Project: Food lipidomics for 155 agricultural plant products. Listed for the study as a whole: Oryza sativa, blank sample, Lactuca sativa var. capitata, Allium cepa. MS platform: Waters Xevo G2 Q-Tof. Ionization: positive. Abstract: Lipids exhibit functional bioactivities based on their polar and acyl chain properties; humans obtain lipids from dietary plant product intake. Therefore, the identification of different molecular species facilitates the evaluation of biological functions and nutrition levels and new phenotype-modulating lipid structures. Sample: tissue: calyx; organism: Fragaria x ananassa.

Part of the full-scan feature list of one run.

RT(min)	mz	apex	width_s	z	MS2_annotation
2.78	804.534	2.4e3	7	-
2.80	284.293	4.1e4	4	1
2.80	762.490	6.6e3	3	1
2.87	228.195	2.1e3	4	-
2.89	602.426	2.6e4	6	1
2.90	848.577	4.8e3	5	1
2.91	806.531	4.3e3	7	1
2.91	589.409	2.1e3	3	1
2.93	310.309	2.0e3	6	-
2.94	776.503	2.7e3	4	-
2.95	824.550	9.0e3	4	1
2.96	611.462	3.2e3	6	1
2.96	808.552	2.2e3	6	1
2.97	773.513	2.6e3	5	1
2.98	813.515	2.9e3	6	1
3.04	603.426	2.6e3	6	-
3.07	850.594	3.3e3	9	-
3.08	585.426	9.1e3	7	1
3.08	584.419	7.8e3	9	-
3.10	603.431	2.9e3	6	-
3.13	391.283	6.4e4	5	1
3.13	149.024	2.1e4	6	1
3.13	167.034	1.1e4	5	1
3.13	279.158	1.1e4	6	1
3.13	518.403	7.4e3	5	1
3.13	501.375	6.7e3	6	1
3.13	209.082	3.7e3	4	-
3.13	450.356	3.0e3	7	1
3.13	436.342	2.3e3	5	1
3.16	736.489	4.7e3	5	1
3.16	719.445	2.7e3	5	1
3.16	429.370	2.4e3	4	1
3.17	424.791	2.8e3	7	2
3.17	592.455	2.6e3	3	1
3.18	395.367	4.2e3	3	-
3.18	371.315	2.7e3	6	-
3.19	808.549	3.7e3	11	1
3.19	806.531	3.0e3	8	-
3.20	461.361	3.5e3	8	1
3.20	848.577	3.3e3	11	1
3.21	856.520	2.4e4	3	1	C45H78NO12S+
3.21	826.592	2.4e3	4	1
3.22	872.525	5.1e3	3	1
3.23	784.546	7.1e3	4	1
3.23	855.500	2.5e3	3	-
3.25	345.336	2.1e3	3	-
3.25	312.325	1.1e4	3	-
3.25	926.579	1.0e4	3	1
3.25	429.372	4.2e3	4	1
3.27	931.534	3.4e3	3	1
3.27	383.364	2.3e3	4	-
3.28	585.425	7.0e3	3	1
3.28	584.419	6.9e3	4	-
3.30	600.407	2.6e3	3	-
3.32	738.502	1.1e4	4	1	C41H73NO8P+
3.34	321.312	2.0e3	5	-
3.35	338.340	5.5e4	4	1
3.35	675.672	4.0e3	2	-
3.35	425.798	2.9e3	5	2
3.36	850.589	5.3e3	11	1
3.36	750.508	3.1e3	5	-
3.36	751.500	2.1e3	4	-
3.37	808.542	4.6e3	5	1
3.37	1116.663	2.8e3	3	-
3.39	397.381	5.6e4	7	1	C29H49+
3.39	594.469	3.0e4	8	1	C35H64NO6+
3.39	940.591	9.5e3	5	-
3.39	858.534	8.6e3	5	-
3.39	1170.909	2.9e3	5	-
3.41	597.484	2.4e3	6	-
3.44	546.433	2.3e4	8	1
3.44	529.406	2.0e4	9	1
3.47	551.421	2.0e5	6	1
3.47	568.423	5.0e4	8	-
3.47	569.428	3.9e4	8	1
3.47	511.397	4.0e3	9	1
3.47	419.314	3.7e3	12	-
3.49	765.529	2.5e4	10	-
3.49	567.415	7.2e3	8	-
3.49	784.543	4.7e3	12	1
3.49	175.149	2.5e3	6	-
3.49	627.475	2.4e3	14	-
3.49	741.521	2.0e3	6	-
3.54	954.611	8.8e5	8	-
3.54	956.615	1.6e5	10	1
3.54	834.531	3.1e4	8	1
3.54	851.543	1.2e4	8	-
3.57	760.508	5.9e4	10	1
3.57	571.470	4.5e4	7	-
3.61	778.535	8.7e5	8	1	C44H76NO8P [M+H]+
3.61	781.544	2.3e4	6	-
3.64	762.524	8.6e4	8	1	PG 34:3, C40H73O10P [M+NH4]+
3.64	573.485	7.2e4	10	1
3.64	745.497	5.0e4	8	1	C40H73O10P [M+H]+
3.64	1523.030	1.8e4	6	1
3.64	728.521	5.9e3	8	1
3.64	1507.016	3.9e3	12	1
3.64	1526.022	2.4e3	8	-
3.67	790.545	5.3e3	8	-
3.67	726.504	2.5e3	6	-
